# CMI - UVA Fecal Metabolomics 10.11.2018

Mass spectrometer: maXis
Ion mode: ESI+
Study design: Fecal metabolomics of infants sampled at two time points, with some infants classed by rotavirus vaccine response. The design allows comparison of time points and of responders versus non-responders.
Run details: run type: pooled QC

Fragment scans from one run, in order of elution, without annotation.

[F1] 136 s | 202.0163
```text
[84.960,531]
[97.969,270]
[118.939,292]
[131.975,252]
[136.955,230]
[159.967,999]
[163.003,225]
[163.031,243]
[177.980,310]
[184.971,252]
```

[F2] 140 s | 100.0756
```text
[100.038,124]
[100.076,999]
[100.112,219]
```

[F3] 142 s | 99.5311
```text
[79.016,395]
[88.022,197]
[90.948,370]
[97.031,999]
```

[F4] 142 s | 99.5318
```text
[79.012,458]
[83.085,411]
[85.022,430]
[88.023,999]
[97.028,980]
```

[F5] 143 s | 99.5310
```text
[76.017,203]
[78.998,198]
[80.993,454]
[87.004,241]
[88.024,999]
[90.949,208]
[94.034,256]
[97.008,130]
[97.028,454]
```

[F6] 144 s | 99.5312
```text
[79.018,343]
[88.023,999]
[90.923,38]
[96.008,36]
[97.009,83]
[97.028,165]
```

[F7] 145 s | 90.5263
```text
[76.518,198]
[79.019,134]
[87.526,134]
[88.024,999]
[88.089,82]
[88.523,84]
```

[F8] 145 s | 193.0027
```text
[80.993,482]
[102.966,436]
[118.951,471]
[120.962,574]
[120.982,448]
[135.042,999]
[135.091,425]
[138.069,655]
[183.018,873]
[193.000,700]
```

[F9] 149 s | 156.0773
```text
[75.881,62]
[100.942,83]
[112.916,73]
[113.060,66]
[113.967,64]
[124.049,134]
[125.070,77]
[131.973,66]
[132.046,77]
[156.075,999]
```

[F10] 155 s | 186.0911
```text
[84.958,594]
[101.964,171]
[107.056,213]
[108.072,167]
[109.067,259]
[123.045,195]
[136.960,160]
[163.939,338]
[181.954,203]
[186.089,999]
```

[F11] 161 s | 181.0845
```text
[97.969,102]
[111.944,111]
[113.962,122]
[123.042,534]
[124.049,102]
[127.115,104]
[139.983,106]
[141.960,168]
[175.987,115]
[181.086,999]
```

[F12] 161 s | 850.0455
```text
[227.929,104]
[248.917,82]
[266.921,63]
[329.975,61]
[451.952,60]
[563.956,73]
[675.966,128]
[808.002,999]
[808.996,192]
[850.036,87]
```

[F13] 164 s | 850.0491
```text
[212.914,69]
[227.931,39]
[245.935,50]
[322.932,35]
[329.979,33]
[543.953,36]
[675.969,66]
[808.000,999]
[809.003,139]
[850.045,129]
```

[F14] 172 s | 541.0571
```text
[92.049,95]
[108.044,185]
[116.028,50]
[156.012,813]
[157.015,59]
[158.008,37]
[271.033,999]
[272.036,116]
[273.029,75]
```

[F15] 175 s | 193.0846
```text
[106.993,59]
[110.975,78]
[123.958,64]
[135.042,102]
[141.967,66]
[149.108,62]
[171.988,60]
[175.103,62]
[180.920,78]
[193.087,999]
```

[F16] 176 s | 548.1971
```text
[131.974,65]
[133.971,112]
[182.061,166]
[210.055,233]
[210.093,130]
[211.096,67]
[238.088,815]
[239.090,148]
[270.113,457]
[548.200,999]
```

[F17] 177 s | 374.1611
```text
[180.081,205]
[182.062,460]
[200.072,192]
[210.094,480]
[236.073,290]
[238.090,441]
[282.077,380]
[296.092,999]
[310.116,411]
[342.134,575]
```

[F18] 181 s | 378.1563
```text
[177.083,188]
[178.089,195]
[188.109,195]
[227.091,172]
[228.103,287]
[256.095,159]
[332.116,999]
[333.112,161]
[350.130,148]
[378.160,520]
```

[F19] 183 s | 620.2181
```text
[210.094,240]
[228.913,224]
[246.920,215]
[277.129,173]
[289.947,170]
[290.926,193]
[296.095,388]
[310.106,233]
[413.982,262]
[620.218,999]
```

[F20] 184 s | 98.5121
```text
[77.999,363]
[87.004,999]
[87.074,89]
[88.023,234]
[95.013,77]
[96.010,854]
[97.010,143]
```

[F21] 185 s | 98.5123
```text
[76.998,81]
[77.999,96]
[79.018,100]
[87.005,999]
[88.023,713]
[96.010,613]
[97.010,94]
```

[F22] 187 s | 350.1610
```text
[172.076,56]
[198.092,85]
[200.104,116]
[227.096,42]
[228.108,48]
[229.106,51]
[254.086,126]
[272.092,137]
[332.971,56]
[350.161,999]
```

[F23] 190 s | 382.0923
```text
[118.073,108]
[165.012,139]
[181.092,119]
[205.118,159]
[229.077,116]
[243.122,145]
[258.940,119]
[310.023,136]
[317.116,136]
[382.091,999]
```

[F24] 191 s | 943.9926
```text
[155.008,143]
[157.091,151]
[172.973,171]
[189.056,171]
[224.917,163]
[251.112,163]
[278.044,195]
[472.139,147]
[684.336,151]
[943.983,999]
```

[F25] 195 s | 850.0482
```text
[175.989,48]
[228.912,66]
[232.921,47]
[245.941,77]
[333.065,67]
[675.978,111]
[808.002,999]
[809.010,130]
[810.003,48]
[850.041,63]
```

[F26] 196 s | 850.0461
```text
[175.989,58]
[227.924,113]
[228.907,61]
[245.938,91]
[246.923,55]
[319.937,100]
[675.979,164]
[808.000,999]
[809.007,128]
[850.052,71]
```

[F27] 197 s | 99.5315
```text
[81.936,326]
[87.002,999]
[88.020,415]
[90.944,237]
[96.008,761]
[97.011,801]
[97.026,356]
[98.026,504]
```

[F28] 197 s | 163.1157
```text
[77.006,296]
[79.020,300]
[83.076,207]
[101.035,307]
[119.045,326]
[127.097,278]
[128.052,522]
[137.054,311]
[145.104,229]
[163.114,999]
```

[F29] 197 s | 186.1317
```text
[75.024,272]
[84.959,331]
[118.945,248]
[125.988,192]
[137.064,163]
[140.110,160]
[146.998,157]
[163.117,999]
[171.103,151]
[181.127,464]
```

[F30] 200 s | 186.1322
```text
[79.020,222]
[84.943,127]
[84.959,651]
[128.096,274]
[145.048,130]
[145.107,464]
[153.120,134]
[162.006,158]
[163.116,999]
[181.128,274]
```

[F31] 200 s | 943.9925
```text
[120.072,108]
[238.182,100]
[331.784,100]
[379.091,122]
[436.670,100]
[653.885,113]
[662.660,105]
[901.452,105]
[907.228,172]
[943.983,999]
```

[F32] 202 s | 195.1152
```text
[80.949,128]
[125.072,100]
[135.043,403]
[136.049,117]
[139.050,189]
[139.081,164]
[158.998,100]
[166.106,117]
[175.975,97]
[195.118,999]
```

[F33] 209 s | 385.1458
```text
[124.089,200]
[198.103,999]
[199.104,190]
[200.119,244]
[214.099,416]
[215.101,159]
[245.146,93]
[277.008,91]
[343.081,91]
[385.146,607]
```

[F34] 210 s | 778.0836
```text
[257.038,122]
[317.940,117]
[338.940,151]
[428.966,120]
[530.883,129]
[693.992,999]
[694.995,213]
[735.980,122]
[736.048,196]
[737.042,160]
```

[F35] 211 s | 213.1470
```text
[97.063,315]
[107.990,174]
[122.014,168]
[133.936,250]
[134.979,164]
[149.940,273]
[172.964,250]
[177.066,148]
[181.129,148]
[213.148,999]
```

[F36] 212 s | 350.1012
```text
[77.022,43]
[79.054,52]
[101.062,42]
[210.879,44]
[226.069,46]
[232.054,57]
[242.048,47]
[290.125,55]
[348.087,44]
[350.103,999]
```

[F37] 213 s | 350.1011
```text
[101.062,74]
[132.965,59]
[165.056,75]
[191.016,83]
[221.118,75]
[233.109,59]
[273.019,75]
[303.105,62]
[334.125,60]
[350.101,999]
```

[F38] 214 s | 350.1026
```text
[90.979,112]
[167.113,96]
[175.033,91]
[206.944,104]
[246.984,91]
[288.985,123]
[291.161,139]
[291.225,112]
[347.430,91]
[350.102,999]
```

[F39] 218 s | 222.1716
```text
[87.045,999]
[125.859,61]
[131.065,66]
[145.128,63]
[159.971,139]
[163.023,64]
[177.943,110]
[183.016,70]
[197.133,64]
[203.053,66]
```

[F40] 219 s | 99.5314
```text
[77.995,99]
[79.017,259]
[84.044,125]
[87.004,999]
[88.022,417]
[96.010,323]
[96.034,99]
[97.013,118]
[97.029,511]
[98.006,198]
```

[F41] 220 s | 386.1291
```text
[98.976,72]
[99.987,71]
[156.106,68]
[172.084,76]
[197.082,81]
[209.063,69]
[229.110,321]
[230.112,166]
[231.124,81]
[386.132,999]
```

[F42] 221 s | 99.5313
```text
[78.988,120]
[81.070,104]
[82.064,146]
[87.005,717]
[88.003,175]
[88.025,246]
[94.026,123]
[96.010,999]
[97.013,344]
[97.027,967]
```

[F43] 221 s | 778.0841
```text
[146.968,127]
[185.105,127]
[225.928,175]
[261.000,127]
[315.942,193]
[454.021,178]
[512.204,139]
[693.995,999]
[694.993,124]
[736.032,383]
```

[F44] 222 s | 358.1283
```text
[101.062,85]
[121.108,88]
[154.062,116]
[175.030,83]
[268.056,125]
[279.156,81]
[312.089,999]
[330.097,801]
[331.096,190]
[339.227,137]
```

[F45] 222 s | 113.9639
```text
[80.945,142]
[88.001,132]
[97.061,190]
[99.004,54]
[112.026,44]
[113.966,999]
```

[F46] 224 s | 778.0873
```text
[80.944,106]
[178.112,108]
[249.904,108]
[263.905,110]
[342.222,90]
[582.992,126]
[632.821,106]
[693.992,999]
[694.994,117]
[736.035,289]
```

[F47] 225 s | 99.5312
```text
[79.018,255]
[84.089,125]
[85.022,114]
[87.004,425]
[88.023,999]
[93.021,105]
[96.010,611]
[97.010,114]
[97.029,580]
[98.008,133]
```

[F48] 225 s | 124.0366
```text
[80.051,252]
[89.059,201]
[89.933,131]
[101.981,117]
[106.071,177]
[109.028,173]
[124.039,999]
```

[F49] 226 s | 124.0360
```text
[77.038,539]
[80.050,959]
[81.940,979]
[100.988,420]
[101.035,999]
[105.032,739]
[105.072,759]
[107.057,899]
[112.989,639]
[120.964,819]
```

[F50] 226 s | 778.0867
```text
[80.944,137]
[246.918,185]
[304.092,123]
[335.055,115]
[429.951,155]
[449.951,225]
[693.994,999]
[736.034,287]
[736.120,142]
[737.053,121]
```

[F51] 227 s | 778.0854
```text
[155.982,238]
[215.971,222]
[228.908,281]
[243.943,369]
[541.970,222]
[693.994,999]
[694.979,287]
[696.004,271]
[736.042,509]
[736.088,215]
```

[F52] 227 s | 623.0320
```text
[229.922,269]
[245.939,563]
[246.920,257]
[287.943,279]
[331.954,240]
[393.973,245]
[413.975,265]
[455.987,257]
[476.000,247]
[623.032,999]
```

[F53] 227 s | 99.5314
```text
[77.999,248]
[87.004,999]
[88.004,162]
[88.024,78]
[92.043,68]
[96.011,570]
[96.036,68]
[97.008,256]
[98.007,213]
[98.027,70]
```

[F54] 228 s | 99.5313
```text
[76.018,260]
[79.018,165]
[87.003,999]
[88.021,213]
```

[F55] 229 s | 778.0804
```text
[273.009,147]
[342.927,123]
[409.976,120]
[423.799,156]
[482.996,144]
[693.984,999]
[695.008,129]
[736.040,702]
[740.155,135]
[774.121,126]
```

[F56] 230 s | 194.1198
```text
[82.026,158]
[107.048,186]
[110.971,195]
[130.998,153]
[131.992,51]
[135.043,511]
[153.017,223]
[178.009,232]
[188.936,98]
[194.120,999]
```

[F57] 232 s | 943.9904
```text
[177.074,100]
[356.827,90]
[369.914,93]
[380.961,100]
[413.211,93]
[449.105,120]
[722.832,108]
[762.757,103]
[769.480,98]
[943.993,999]
```

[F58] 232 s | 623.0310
```text
[164.961,373]
[223.933,381]
[245.940,392]
[311.950,468]
[351.952,420]
[393.973,408]
[455.990,460]
[475.997,872]
[477.990,424]
[623.033,999]
```

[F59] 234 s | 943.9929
```text
[165.025,239]
[205.093,203]
[246.062,181]
[284.039,190]
[384.155,190]
[479.151,164]
[507.904,159]
[731.111,164]
[929.365,217]
[943.998,999]
```

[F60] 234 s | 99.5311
```text
[86.017,185]
[87.004,818]
[88.002,144]
[88.023,999]
[96.011,276]
[97.016,193]
[97.991,87]
[98.006,125]
```

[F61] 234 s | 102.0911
```text
[79.020,321]
[84.070,68]
[88.023,999]
[97.027,466]
[98.018,57]
[102.091,500]
```

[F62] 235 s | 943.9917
```text
[264.170,109]
[279.106,111]
[348.941,117]
[393.757,103]
[424.948,120]
[867.911,103]
[923.644,150]
[932.956,128]
[940.988,120]
[943.986,999]
```

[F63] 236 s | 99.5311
```text
[77.998,512]
[79.015,450]
[79.995,549]
[83.087,375]
[85.023,450]
[88.000,237]
[88.022,999]
[88.952,350]
[97.038,425]
[97.993,325]
```

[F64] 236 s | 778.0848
```text
[120.082,149]
[186.913,111]
[197.076,111]
[429.956,198]
[449.954,111]
[500.035,111]
[693.988,999]
[694.979,227]
[736.042,179]
[739.847,114]
```

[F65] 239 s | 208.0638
```text
[88.992,163]
[126.021,156]
[128.059,156]
[142.075,194]
[149.091,137]
[156.077,220]
[167.026,122]
[181.122,144]
[183.099,122]
[184.113,999]
```

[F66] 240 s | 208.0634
```text
[128.994,184]
[133.923,189]
[137.023,189]
[143.999,199]
[145.989,194]
[149.015,412]
[181.087,368]
[184.113,999]
[185.116,253]
[208.064,567]
```

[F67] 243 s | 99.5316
```text
[87.004,965]
[88.022,409]
[96.008,999]
[97.029,420]
```

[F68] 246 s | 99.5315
```text
[76.014,144]
[77.996,44]
[85.022,162]
[87.004,999]
[96.010,129]
[97.026,509]
```

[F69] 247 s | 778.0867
```text
[173.996,144]
[213.975,150]
[243.936,159]
[322.933,150]
[350.987,165]
[429.958,150]
[449.953,168]
[693.989,999]
[694.983,269]
[736.031,574]
```

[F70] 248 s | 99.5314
```text
[87.002,217]
[93.058,78]
[94.028,143]
[96.009,999]
[97.007,114]
```

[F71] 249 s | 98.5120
```text
[77.949,144]
[78.998,304]
[82.067,320]
[87.004,767]
[88.003,280]
[88.025,400]
[90.009,320]
[96.010,999]
```

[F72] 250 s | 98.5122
```text
[85.020,185]
[87.005,951]
[88.023,999]
[94.024,165]
[96.009,697]
[97.012,274]
```

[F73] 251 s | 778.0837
```text
[343.981,124]
[429.982,99]
[440.015,95]
[488.874,103]
[522.618,101]
[561.971,113]
[693.998,999]
[694.989,99]
[736.043,262]
[737.065,107]
```

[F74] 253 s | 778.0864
```text
[115.038,103]
[164.960,94]
[243.947,184]
[249.912,105]
[335.953,97]
[409.944,159]
[663.282,88]
[693.998,999]
[694.991,220]
[736.045,332]
```

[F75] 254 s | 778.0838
```text
[129.057,104]
[177.137,156]
[181.050,107]
[182.968,235]
[189.163,102]
[208.934,114]
[239.114,109]
[561.971,104]
[693.990,999]
[736.040,302]
```

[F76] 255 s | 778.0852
```text
[235.978,132]
[243.942,162]
[306.766,129]
[317.939,145]
[429.948,164]
[693.996,999]
[694.889,154]
[695.009,140]
[736.053,140]
[737.082,143]
```

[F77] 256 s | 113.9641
```text
[90.948,715]
[91.000,456]
[97.066,444]
[98.061,284]
[100.943,419]
[110.975,518]
[113.964,999]
```

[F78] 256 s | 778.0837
```text
[197.087,142]
[205.924,183]
[225.932,260]
[243.942,188]
[297.938,170]
[429.964,134]
[561.974,175]
[579.996,160]
[693.991,999]
[694.984,178]
```

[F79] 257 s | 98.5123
```text
[77.998,239]
[78.999,117]
[79.017,109]
[86.009,178]
[87.003,558]
[88.021,417]
[94.025,162]
[96.009,999]
[97.009,510]
```

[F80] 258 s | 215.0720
```text
[103.005,176]
[131.932,169]
[156.078,122]
[168.085,169]
[169.090,134]
[184.114,999]
[204.066,253]
[212.107,921]
[213.069,199]
[215.075,157]
```

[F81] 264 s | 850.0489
```text
[155.983,140]
[175.991,47]
[245.940,60]
[246.926,67]
[319.929,61]
[396.182,45]
[675.970,84]
[808.003,999]
[808.996,222]
[850.046,117]
```

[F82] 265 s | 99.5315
```text
[79.000,484]
[81.938,237]
[82.927,350]
[87.004,639]
[88.008,690]
[88.022,402]
[89.951,391]
[94.028,258]
[96.009,999]
```

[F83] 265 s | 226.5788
```text
[99.060,207]
[116.950,132]
[163.116,220]
[167.111,176]
[171.978,150]
[184.109,515]
[195.134,163]
[204.067,999]
[214.104,141]
[215.071,713]
```

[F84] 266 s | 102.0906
```text
[79.018,273]
[84.045,44]
[84.953,69]
[88.022,999]
[97.030,485]
[102.090,451]
```

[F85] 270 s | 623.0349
```text
[229.913,295]
[245.939,596]
[246.929,361]
[289.948,657]
[331.951,319]
[391.973,342]
[393.971,507]
[475.997,422]
[539.999,305]
[623.035,999]
```

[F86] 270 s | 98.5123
```text
[77.998,71]
[79.003,82]
[82.997,77]
[83.997,84]
[87.004,463]
[88.004,218]
[88.023,759]
[96.010,999]
[96.033,75]
[97.012,241]
```

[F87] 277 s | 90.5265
```text
[77.999,166]
[88.002,304]
[88.023,999]
[89.003,181]
[89.024,195]
```

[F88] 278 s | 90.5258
```text
[79.018,320]
[85.023,52]
[86.020,80]
[87.005,121]
[88.023,999]
```

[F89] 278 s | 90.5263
```text
[79.018,592]
[79.040,84]
[85.024,77]
[88.023,999]
```

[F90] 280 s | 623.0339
```text
[227.926,969]
[243.946,388]
[245.940,999]
[247.934,313]
[331.953,419]
[349.966,464]
[413.976,353]
[415.974,368]
[539.998,318]
[623.035,888]
```

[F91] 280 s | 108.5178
```text
[77.998,99]
[85.006,96]
[86.007,120]
[87.004,999]
[96.008,275]
[97.990,140]
[105.017,108]
```

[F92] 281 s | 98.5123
```text
[77.100,74]
[77.998,340]
[79.017,200]
[83.995,100]
[87.005,999]
[88.007,360]
[88.023,354]
[94.028,100]
[96.010,588]
[97.009,539]
```

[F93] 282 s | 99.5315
```text
[77.998,185]
[79.019,409]
[87.003,528]
[88.005,233]
[88.024,999]
[91.030,122]
[96.010,480]
[97.010,418]
[97.027,558]
[98.007,140]
```

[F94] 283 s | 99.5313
```text
[76.018,164]
[79.019,547]
[87.005,542]
[88.022,884]
[94.027,132]
[96.012,156]
[97.012,654]
[97.029,999]
```

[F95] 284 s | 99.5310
```text
[74.976,172]
[77.997,195]
[79.998,181]
[81.937,163]
[85.010,186]
[86.020,186]
[87.003,400]
[88.023,302]
[96.011,999]
[97.008,553]
```

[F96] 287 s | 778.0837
```text
[86.099,119]
[191.036,135]
[210.927,107]
[211.916,96]
[245.938,96]
[326.992,105]
[430.956,141]
[561.974,157]
[693.989,999]
[694.996,171]
```

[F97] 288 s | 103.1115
```text
[79.019,167]
[84.081,104]
[84.960,65]
[88.024,733]
[89.027,85]
[96.913,61]
[97.028,999]
```

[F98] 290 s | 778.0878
```text
[196.897,95]
[318.827,107]
[427.959,95]
[429.955,116]
[561.976,184]
[693.988,999]
[694.992,123]
[732.981,112]
[736.037,144]
[778.080,109]
```

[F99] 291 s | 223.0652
```text
[98.983,304]
[115.034,337]
[149.022,542]
[159.969,351]
[191.008,860]
[200.977,318]
[207.027,357]
[209.008,549]
[209.037,311]
[223.063,999]
```

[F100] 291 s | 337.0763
```text
[84.963,240]
[150.066,308]
[154.086,265]
[189.193,210]
[196.859,216]
[209.025,216]
[253.142,327]
[267.124,253]
[301.943,234]
[337.079,999]
```
